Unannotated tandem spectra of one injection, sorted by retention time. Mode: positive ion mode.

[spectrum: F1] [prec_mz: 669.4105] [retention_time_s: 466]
# mass  I(rel)
158.962  1.55
200.952  2.07
226.953  1.19
307.264  2.45
669.411  100.00
//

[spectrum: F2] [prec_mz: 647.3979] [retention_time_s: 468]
# mass  I(rel)
200.951  3.73
393.294  3.02
507.274  3.02
581.362  9.96
581.860  7.76
582.368  3.33
647.396  100.00
//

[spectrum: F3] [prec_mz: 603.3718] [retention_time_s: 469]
# mass  I(rel)
89.060  0.52
140.067  0.58
200.951  0.90
216.920  0.53
307.265  1.93
533.123  0.50
603.371  100.00
//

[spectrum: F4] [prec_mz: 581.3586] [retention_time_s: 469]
# mass  I(rel)
307.264  1.37
581.359  100.00
//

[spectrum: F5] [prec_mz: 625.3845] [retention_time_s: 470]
# mass  I(rel)
393.971  3.14
475.995  3.15
477.990  5.18
540.005  13.31
541.011  2.05
558.016  4.25
622.029  100.00
623.032  24.73
625.384  2.57
//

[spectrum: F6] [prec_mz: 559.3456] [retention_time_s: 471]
# mass  I(rel)
307.261  1.72
308.265  0.61
559.345  100.00
//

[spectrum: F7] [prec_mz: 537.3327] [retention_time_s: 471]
# mass  I(rel)
200.953  1.48
307.263  2.33
537.332  100.00
//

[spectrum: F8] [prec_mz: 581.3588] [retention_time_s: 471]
# mass  I(rel)
128.955  2.44
226.951  2.50
307.268  2.41
515.317  10.88
515.820  7.47
516.331  2.56
579.355  2.86
581.358  100.00
//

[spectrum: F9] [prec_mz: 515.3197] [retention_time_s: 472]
# mass  I(rel)
95.087  0.55
133.087  0.66
307.262  1.69
515.319  100.00
//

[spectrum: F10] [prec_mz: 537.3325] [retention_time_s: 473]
# mass  I(rel)
80.949  1.01
96.090  1.21
158.963  1.40
200.953  1.66
307.258  1.44
534.334  1.12
537.332  100.00
//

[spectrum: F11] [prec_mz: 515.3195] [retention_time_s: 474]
# mass  I(rel)
514.325  4.14
515.319  100.00
//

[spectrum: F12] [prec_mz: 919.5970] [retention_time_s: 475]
# mass  I(rel)
919.596  100.00
//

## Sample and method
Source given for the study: Marine Sediment
Acquired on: impact
Extract: 50% methanol
Method: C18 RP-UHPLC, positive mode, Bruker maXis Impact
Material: marine reef sediment
Project: SEED Sediment Samples Dec 2018
